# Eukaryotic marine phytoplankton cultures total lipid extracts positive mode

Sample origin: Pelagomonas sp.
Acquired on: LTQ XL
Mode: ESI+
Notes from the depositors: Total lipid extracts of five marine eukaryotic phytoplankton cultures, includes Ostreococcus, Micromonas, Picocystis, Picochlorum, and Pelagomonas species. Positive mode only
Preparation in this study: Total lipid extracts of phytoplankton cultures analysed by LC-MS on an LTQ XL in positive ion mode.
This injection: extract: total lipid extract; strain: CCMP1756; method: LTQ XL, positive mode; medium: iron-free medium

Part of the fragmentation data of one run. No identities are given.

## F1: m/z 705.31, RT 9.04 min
**DOMINANT** 481.2847
**MAJOR** 461.2128 482.3694
**MINOR** 501.1851 433.2524 462.2866 379.2679 453.3024 647.4016 502.3743

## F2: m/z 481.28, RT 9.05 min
**DOMINANT** 379.2271
**MAJOR** 423.2280
**MINOR** 380.2292 255.1601 227.0707 313.1860 424.2722 411.2701 295.2080

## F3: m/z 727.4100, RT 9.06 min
**DOMINANT** 635.4172
**MINOR** 709.4864 639.4873 547.4283 636.4573 710.4262 561.4131 621.4462 579.4633 221.1776
**TRACE** 640.5971

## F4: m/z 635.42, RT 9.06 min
**DOMINANT** 547.3503
**MAJOR** 529.5009 301.2718 487.3860
**MINOR** 361.1699 339.2523 469.4380 279.1834 451.3554 431.3755 548.5802 307.2739 221.2357
**TRACE** 251.2823 277.1021 349.2889 369.3074 253.2316 285.1769

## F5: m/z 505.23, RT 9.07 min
**DOMINANT** 447.1871 299.1727 275.0296
**MAJOR** 232.9954 247.0460 295.1863 448.2990
**MINOR** 219.0149 281.1571 300.2483 174.1453 331.3338 461.1210 276.0781 313.0690 371.3691
**TRACE** 259.1437 248.0786 234.0875 193.2256 207.0320 293.2478

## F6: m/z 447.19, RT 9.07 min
**DOMINANT** 299.1371
**MINOR** 233.0182 300.2118 319.1169

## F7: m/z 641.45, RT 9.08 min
**DOMINANT** 549.3657
**MAJOR** 623.3157 568.1968
**MINOR** 563.4369 624.4025 569.2390 221.1507 581.4141 483.4048 545.4478
**TRACE** 605.4062 355.3424

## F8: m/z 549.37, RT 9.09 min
**DOMINANT** 323.2964 531.4169 457.2914
**MAJOR** 471.4508 221.1673 489.3434 263.2002 397.1822 237.1979 259.1321
**MINOR** 195.1567 207.1726 281.2331 223.2787 325.3028 293.1658 513.4953 203.2236 443.3531 331.1946 453.2945 253.2108 383.2519 209.1002 341.3383 235.0677 183.1487 411.1501 415.3025 181.2351 233.2201 249.1307 305.2288 277.2407 285.2825 435.4153

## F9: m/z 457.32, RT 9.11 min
**DOMINANT** 227.0787
**MAJOR** 253.0538 399.2318 213.1111
**MINOR** 267.0550 290.2445 228.1833 425.2282
**TRACE** 400.2784 439.2963

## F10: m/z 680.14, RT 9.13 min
**DOMINANT** 661.4290 371.3527 662.4254 621.4422
**MAJOR** 473.2128 521.4258 663.4543 372.2861 505.4343 622.2562 623.1561 620.8026 645.3408 544.3752 618.7045 619.4951
**MINOR** 387.0719 487.3439 649.2717 678.5877 445.3544 644.4437 671.8121 441.7921 527.2545 513.2849 643.4462 283.2416 429.3180 636.6346 401.3829 512.3305 449.2817 531.3775 474.1710 309.3842

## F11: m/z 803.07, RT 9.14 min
**DOMINANT** 298.3051
**MAJOR** 784.4109 644.3749 785.6694 766.4251
**MINOR** 413.3743 503.2816 504.3561 767.3874 769.7962 780.3129 783.3158 559.2114 790.9504 742.7247 523.2455 623.6535 273.1447 599.3340 608.7701 745.4956 741.5472 771.6086 788.5645 770.8582 752.5226 782.1949
**TRACE** 536.5858 339.2294 765.8093 667.4880 768.3734 622.2138 604.9183 743.5875 550.6462

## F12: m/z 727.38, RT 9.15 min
**DOMINANT** 635.4094
**MINOR** 709.3632 639.3751 547.3115 621.3930 710.5294 579.5215 561.4886 221.1838

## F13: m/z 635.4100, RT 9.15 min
**DOMINANT** 547.3993
**MAJOR** 487.4080 529.4562
**MINOR** 469.4238 301.2049 361.2358 279.1564 339.2408 221.1208 431.3334 511.4857 223.1393 277.1408 617.3492 289.2210 286.3119 307.2771 323.2007 413.3401 451.4099 285.1567 207.1342 395.3688
**TRACE** 429.3931 291.0416 407.4421 261.1794

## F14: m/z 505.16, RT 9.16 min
**DOMINANT** 447.1493 299.2217 275.0664
**MAJOR** 232.9762 247.0325 295.1255 448.3001
**MINOR** 281.1076 300.1212 174.0720 219.0735 331.2537 276.1062 313.1186 461.2191
**TRACE** 293.1998 253.0630

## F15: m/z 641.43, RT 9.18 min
**DOMINANT** 549.3527
**MAJOR** 623.4016 568.3030
**MINOR** 581.4014 624.5053 563.4263 221.2248 569.2689 483.3577 582.4617 564.4227 605.3417
**TRACE** 355.2305 364.3132 323.2256

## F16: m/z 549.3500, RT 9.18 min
**DOMINANT** 531.4712 323.2350
**MAJOR** 471.3154 221.1820 457.3657 281.1408 489.3740 237.1383 207.2310 225.1594
**MINOR** 223.2779 263.3224 397.2015 341.2494 351.3632 209.2586 277.3400 247.1442 253.2543 289.1896 199.1909 379.3542 291.2302 181.0634 367.3275 191.0789 241.2496 333.1714 453.3895 327.1736 513.4199 361.4221 315.0731 235.1929 352.2126 433.4478

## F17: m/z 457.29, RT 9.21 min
**DOMINANT** 227.0736
**MAJOR** 253.0670 213.0439 267.0728 399.1507
**MINOR** 290.2170 228.1451
**TRACE** 425.1846

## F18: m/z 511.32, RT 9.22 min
**DOMINANT** 265.0927 493.2874
**MAJOR** 207.0638 453.1448 149.0193 287.1064
**MINOR** 494.2997 305.1036 266.1030 247.1005 454.1800
**TRACE** 288.1424

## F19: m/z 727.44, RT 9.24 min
**DOMINANT** 635.4116
**MINOR** 639.3929 709.4645 547.3278 710.5325 621.3828 636.5407 561.4759 579.3707
**TRACE** 221.1823

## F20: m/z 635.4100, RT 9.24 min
**DOMINANT** 547.4299
**MAJOR** 487.4396 301.3058 529.4677
**MINOR** 361.3427 339.3167 279.1917 469.3743 277.3334 249.2382 548.3558 451.2317 289.3261 307.1875 337.1305 286.2207 323.2965 251.2188 413.2781 488.3838
**TRACE** 429.3654 431.1562 313.1697 411.3756 223.1719 219.1966

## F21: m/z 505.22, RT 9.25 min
**DOMINANT** 447.2039 299.1079 275.0584
**MAJOR** 246.9903 232.9759 295.1298 448.2402
**MINOR** 281.1582 174.1041 331.3105 219.1017 300.1718 461.1950 276.1215 293.0520 371.4341 253.1280 313.2476
**TRACE** 259.2043 149.0522

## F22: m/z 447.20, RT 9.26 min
**DOMINANT** 299.1547
**MINOR** 300.1887 233.0881 319.2491

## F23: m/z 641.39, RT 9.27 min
**DOMINANT** 549.3314
**MAJOR** 623.4797
**MINOR** 568.3234 563.3568 221.1654 624.4752 581.4107 483.4689 569.3276 535.3217 622.7990 564.3935
**TRACE** 605.2606

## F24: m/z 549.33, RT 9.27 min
**DOMINANT** 531.3722 323.2477
**MAJOR** 457.4321 221.1512 471.3552 489.3931 263.1682 207.1171 237.1304 397.2834 196.9276 453.3853 223.0718
**MINOR** 443.4912 349.2805 293.3087 341.2957 415.2426 209.1674 281.2438 315.3627 291.1856 255.1421 369.4177 225.2261 329.3058 279.1595 319.1317 273.2243 351.3089 277.2656 379.3755 251.0547 191.1312 249.1646 353.2473

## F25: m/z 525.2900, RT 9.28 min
**DOMINANT** 319.1539 192.9929 467.1697 507.3203
**MAJOR** 148.9747 279.0793 251.0387
**MINOR** 439.1636 468.2395 291.1054 508.3388 320.1357 293.1416 194.0258 333.2439 331.3260 440.3044 301.2480
**TRACE** 481.2336 252.1362 247.1577

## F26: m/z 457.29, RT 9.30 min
**DOMINANT** 227.0537
**MAJOR** 253.0531 213.1301 267.1036 399.1691
**MINOR** 290.1675 228.1450 425.2732
**TRACE** 191.0612

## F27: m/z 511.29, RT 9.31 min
**DOMINANT** 265.0856 493.2914
**MAJOR** 207.1086 453.1203 148.9372 287.0480
**MINOR** 494.3784 266.1714 305.1384 247.0321
**TRACE** 454.1980

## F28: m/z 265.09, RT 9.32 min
**DOMINANT** 207.0240
**MAJOR** 148.9837
**MINOR** 208.0859 189.0761

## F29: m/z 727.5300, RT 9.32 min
**DOMINANT** 635.4169
**MINOR** 709.4415 639.3987 636.4595 547.4426 621.4662 710.4609 561.3704 579.4119 221.1755
**TRACE** 371.3016 640.4560

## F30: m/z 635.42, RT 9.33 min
**DOMINANT** 547.3400
**MAJOR** 529.3764 301.3029
**MINOR** 487.3391 279.2235 548.3759 469.4185 339.1636 361.2802 451.4193 323.2594 413.4261 237.0837 209.1583 221.1560 307.0877 431.3144 395.1990 223.1750 443.3110 305.1017
**TRACE** 491.3235 286.3144 363.3113 285.2299 251.0577 289.1906 327.2643

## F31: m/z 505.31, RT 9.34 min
**DOMINANT** 447.2225 299.1685 275.0834
**MAJOR** 247.0555 232.9713 295.1830 448.2932
**MINOR** 174.0749 331.3211 300.1713 281.2513 371.2845 219.1052 276.1999 487.2428
**TRACE** 461.3725 253.1376 148.9819 445.3429 469.2361

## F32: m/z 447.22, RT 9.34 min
**DOMINANT** 299.1719
**MINOR** 300.2077 233.1390
**TRACE** 319.1667

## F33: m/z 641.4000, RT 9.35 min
**DOMINANT** 549.3563
**MAJOR** 623.4016
**MINOR** 563.3335 568.2804 624.3668 221.2077 581.4048 483.3054 569.2834 377.2172 605.2167
**TRACE** 364.2554

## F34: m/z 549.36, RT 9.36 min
**DOMINANT** 323.1329 531.3900 471.3455
**MAJOR** 457.3007 221.2021 263.2637 207.0400 223.1332 489.2884
**MINOR** 237.2521 281.2297 397.4169 225.0030 209.2345 169.1191 215.1826 333.2444 321.3381 361.1713 350.9604 293.1964 277.2927 189.0859 213.1506 251.2426 415.3716 349.2877 453.2988 255.1646 182.9693 247.1097 181.1052 195.1530 433.2986 184.9839 273.3127

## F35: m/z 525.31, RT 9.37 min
**DOMINANT** 319.1245 467.1971 193.0137
**MAJOR** 507.3351 148.9199
**MINOR** 279.0810 468.3119 251.1099 320.1991 293.2061 439.2366 508.4510 291.0739 333.1491 194.0317 301.0913 331.2918 207.0761

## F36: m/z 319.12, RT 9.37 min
**DOMINANT** 233.1377
**MAJOR** 234.0397
**MINOR** 274.7815

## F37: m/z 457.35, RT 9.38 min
**DOMINANT** 227.0702
**MAJOR** 267.1058 213.0133 253.0713
**MINOR** 399.1440 228.1128 290.1246 191.1304 268.1494
**TRACE** 254.2616

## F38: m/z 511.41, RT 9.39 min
**DOMINANT** 265.0999 493.3375
**MAJOR** 453.0913 207.0352 148.9775 287.1678
**MINOR** 494.3257 305.1005 266.1738 247.1107 454.1700

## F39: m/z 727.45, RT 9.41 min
**DOMINANT** 635.4026
**MINOR** 709.3859 639.4312 547.3674 710.5007 561.3677 579.4469 621.5170 636.4806
**TRACE** 221.1525

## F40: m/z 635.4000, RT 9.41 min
**DOMINANT** 547.3849
**MAJOR** 529.3931 487.4182
**MINOR** 469.4071 279.2839 339.2266 301.2448 361.3928 323.2729 431.3018 617.4864 413.3326 395.3707 349.3006 362.3192 373.4386 249.2237 307.3755 575.4516
**TRACE** 221.1320 289.2498 291.2169 237.1267 511.5320 261.2433 327.3629 548.4473 491.1217
